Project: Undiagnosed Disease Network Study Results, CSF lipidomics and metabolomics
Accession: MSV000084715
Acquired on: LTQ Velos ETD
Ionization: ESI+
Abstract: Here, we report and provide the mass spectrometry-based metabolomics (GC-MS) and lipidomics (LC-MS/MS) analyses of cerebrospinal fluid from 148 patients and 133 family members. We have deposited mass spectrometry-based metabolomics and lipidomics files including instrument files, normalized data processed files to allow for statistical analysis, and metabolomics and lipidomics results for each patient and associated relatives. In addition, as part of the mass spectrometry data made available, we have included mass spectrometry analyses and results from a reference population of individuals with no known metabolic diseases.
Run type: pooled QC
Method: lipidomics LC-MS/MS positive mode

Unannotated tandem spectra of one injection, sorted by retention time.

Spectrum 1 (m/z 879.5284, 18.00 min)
579.382 100
613.269 53
669.332 31
369.183 24
557.207 23
391.225 16
313.120 14
580.386 8
181.026 7
614.274 4

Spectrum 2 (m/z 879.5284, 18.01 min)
579.353 100
823.427 27
669.294 25
613.225 9

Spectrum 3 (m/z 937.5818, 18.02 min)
879.487 100
937.576 25
878.560 20
919.667 7
877.436 7
852.498 6
821.328 6
901.573 6
902.595 5
888.601 5
881.786 5
823.507 5
471.667 4
729.715 4

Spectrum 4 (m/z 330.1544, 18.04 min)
185.965 100
312.224 37
268.236 34
270.298 34
145.082 19
311.186 16
272.166 16
313.207 16
258.006 14
207.109 14
294.066 10
301.078 7
288.092 6
237.295 6
274.262 6
219.273 6
269.114 6
255.217 6
161.031 5
215.261 5
254.205 5
252.884 4

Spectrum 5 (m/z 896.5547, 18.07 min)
838.300 100
839.331 33
840.378 11
778.372 11
780.540 10
879.499 9
836.607 5
878.794 5
846.381 5
779.502 5
720.498 4

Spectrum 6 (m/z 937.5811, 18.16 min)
879.467 100
888.426 30
877.428 22
919.919 21
901.561 21
880.499 17
878.506 16
682.239 16
806.620 13
725.609 10
781.381 8
852.494 7
761.371 6
738.276 6
729.619 6
723.716 6
726.760 6
918.601 6
836.506 6
550.304 5
902.312 5
823.595 5
805.633 5
624.385 4

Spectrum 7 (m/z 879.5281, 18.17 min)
579.381 100
613.269 54
557.207 27
369.182 27
669.331 27
391.224 20
313.120 17
181.026 9

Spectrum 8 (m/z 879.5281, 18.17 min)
579.397 100
669.366 26
823.465 26
613.278 9

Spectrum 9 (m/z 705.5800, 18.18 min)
184.052 100
185.028 27
687.542 12
186.028 10

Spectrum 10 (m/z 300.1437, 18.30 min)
283.200 100
282.043 46
242.064 21
168.032 14
240.120 14
272.281 13
102.021 13
216.005 9
241.117 9
223.095 9
171.037 6
199.219 5
89.072 5
128.081 5
180.228 4
140.128 4

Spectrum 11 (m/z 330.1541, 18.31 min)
186.084 100
145.182 32
268.136 31
312.306 28
311.220 26
258.188 22
207.174 22
313.152 21
270.317 18
187.151 16
256.288 16
238.132 10
274.147 8
237.282 6
316.789 6
200.147 5
130.090 5
293.252 4

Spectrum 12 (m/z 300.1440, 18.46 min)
240.033 100
283.145 99
162.142 37
135.951 31
208.203 30
242.110 26
106.111 26
257.936 16
232.107 16
264.033 11
237.068 10
168.945 8
241.108 6

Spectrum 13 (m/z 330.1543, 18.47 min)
186.114 100
270.247 42
145.102 32
312.294 27
258.178 20
311.312 19
207.174 18
272.297 14
313.219 9
269.211 8
256.104 8
187.173 7
295.176 6
227.246 6
73.085 5
261.865 4
255.081 4
232.260 4
172.160 4

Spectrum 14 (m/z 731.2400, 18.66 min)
184.073 100
237.079 41
238.080 16
185.077 14

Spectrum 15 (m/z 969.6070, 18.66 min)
611.406 100
612.411 23
401.209 22
311.258 20
245.094 11
281.247 4

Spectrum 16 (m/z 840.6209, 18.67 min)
526.329 100
478.330 42
146.982 19
572.471 10
597.486 10
696.460 9
184.074 8
621.485 7
227.201 7
721.476 6
755.536 5
584.274 5
775.544 5
260.030 5
228.851 5
479.331 5
424.432 4
723.495 4

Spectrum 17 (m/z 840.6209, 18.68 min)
526.245 100
782.600 79
780.533 47
755.579 45
804.556 36
805.617 25
478.308 21
781.455 17
823.573 9
822.661 9
806.588 7
811.173 7
584.324 7
655.564 6
793.557 5
657.499 5
784.509 4
763.805 4

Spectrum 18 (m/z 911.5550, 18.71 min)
611.407 100
401.209 47
311.258 38
245.094 33
189.031 11
281.247 10
241.063 5

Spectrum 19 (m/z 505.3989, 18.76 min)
487.356 100
505.404 96
496.863 82
283.130 43
488.316 36
281.081 27
417.081 22
445.313 17
497.591 17
446.496 15
469.927 14
475.789 14
449.305 12
227.166 11
473.490 10
430.395 9
421.002 8
447.229 8
282.073 7
299.046 7
383.171 7
348.266 6
470.675 6
253.034 6
405.289 6
336.271 6
382.261 5
165.111 5
365.402 5
137.079 5
460.731 5
239.105 5
458.495 5
499.250 5
492.708 4
448.397 4

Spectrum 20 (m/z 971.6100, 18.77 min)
912.624 100
612.441 50
913.582 41
611.452 25
911.776 16
613.431 14

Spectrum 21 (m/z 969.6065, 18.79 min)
611.407 100
401.209 22
311.258 17
245.094 9
612.413 5
281.248 4

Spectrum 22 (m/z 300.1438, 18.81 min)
283.206 100
282.145 77
240.153 46
154.189 19
243.157 18
265.743 16
114.149 14
215.074 9
206.224 8
200.026 7
241.229 6
226.161 5

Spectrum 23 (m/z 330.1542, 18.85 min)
330.155 100
186.058 20
145.104 12
258.098 2

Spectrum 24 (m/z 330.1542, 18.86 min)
186.147 100
270.227 31
312.342 26
258.163 25
145.108 22
268.202 22
207.163 18
73.097 11
313.158 9
272.155 8
269.231 7
255.306 6
237.281 5
292.131 4
134.143 4
256.236 4

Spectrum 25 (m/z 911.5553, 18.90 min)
611.407 100
401.209 44
311.258 36
245.094 29
281.247 10
189.031 10
241.063 5

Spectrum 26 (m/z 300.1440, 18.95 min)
282.293 100
283.226 86
240.120 81
171.998 80
112.069 29
180.025 26
113.084 24
256.086 16
241.295 13
239.269 11
211.215 10

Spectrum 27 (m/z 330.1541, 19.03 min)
186.021 100
312.232 51
270.271 31
258.083 29
207.157 25
311.252 17
269.240 11
313.146 11
272.187 5
262.033 5
189.129 5
229.278 5
213.196 5
255.058 4

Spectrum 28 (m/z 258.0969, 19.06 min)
241.195 100
183.236 40
240.183 39
216.099 22
189.911 19
128.095 19
212.182 19
200.024 17
221.268 16
169.206 14
83.065 12
106.063 11
192.102 9
198.202 8
110.091 7
180.852 6
173.179 6
184.178 5
195.245 5
146.180 5
214.065 5

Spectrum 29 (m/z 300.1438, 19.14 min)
283.271 100
282.311 52
242.163 38
240.195 28
256.082 16
90.120 14
112.087 11
212.078 10
187.003 8
229.949 8
91.967 4

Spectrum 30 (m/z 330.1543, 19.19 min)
186.007 100
312.202 43
270.264 32
145.184 30
311.305 25
268.286 24
258.119 19
313.169 19
238.262 14
269.306 14
207.044 11
256.190 8
255.282 7
295.011 6
130.061 6
294.180 6
172.217 5
146.161 4
272.126 4
186.978 4
253.951 4

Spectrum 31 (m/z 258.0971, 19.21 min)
240.150 100
241.157 57
198.190 54
200.192 35
199.071 33
201.082 26
230.074 18
216.023 15
123.164 14
109.050 12
129.148 10
194.018 10
95.125 10
202.079 9
174.931 8
172.095 8
186.234 8
179.123 8
227.894 8
189.997 8
151.185 7
146.175 6

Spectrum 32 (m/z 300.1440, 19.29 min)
283.197 100
282.308 57
245.087 25
200.256 23
173.196 15
106.029 14
139.171 11
254.180 11
207.770 9
150.177 9
242.300 9
265.731 8
199.193 8
281.299 7
168.096 6
252.101 6
240.076 6
164.825 5
259.126 5
268.196 4

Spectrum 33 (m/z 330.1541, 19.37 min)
330.155 100
186.058 23
145.104 13
258.098 2

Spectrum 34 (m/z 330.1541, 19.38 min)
186.068 100
270.258 43
311.267 42
312.233 36
145.099 34
269.247 25
207.129 24
258.210 20
256.142 17
238.176 17
272.228 17
313.250 17
213.237 10
294.139 9
274.104 8
271.210 7
220.271 6
99.038 6
202.026 5
309.295 5
229.110 5
262.258 4

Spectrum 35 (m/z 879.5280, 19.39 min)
579.382 100
613.269 52
669.332 30
369.183 24
557.207 23
391.225 17
313.120 14
580.386 9
181.026 8
614.274 5

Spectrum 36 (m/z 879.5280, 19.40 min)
579.388 100
669.357 25
823.469 25
613.269 9

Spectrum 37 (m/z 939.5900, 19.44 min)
580.384 100
581.388 55
579.382 49
614.272 43
670.335 37
671.340 30
615.274 26
613.269 22
669.332 14
370.187 13
881.540 12
558.213 8
880.533 7
369.185 6
824.457 6
392.226 5
391.223 5
624.494 4
398.192 4
825.471 4
698.738 4
561.388 4

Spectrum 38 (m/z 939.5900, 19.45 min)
880.570 100
881.526 60
879.704 13

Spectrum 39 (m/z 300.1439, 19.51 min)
283.225 100
282.213 30
240.207 21
220.087 14
214.809 10
239.292 9
225.230 8
168.048 7
121.157 7
258.096 6
143.046 5
226.219 5
202.143 5
137.104 4

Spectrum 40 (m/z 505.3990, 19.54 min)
496.964 100
505.395 76
487.378 41
488.318 15
469.857 12
253.021 9
387.199 8
428.661 8
496.028 7
445.052 6
462.652 6
375.072 6
469.151 6
405.755 6
440.914 5
151.157 5
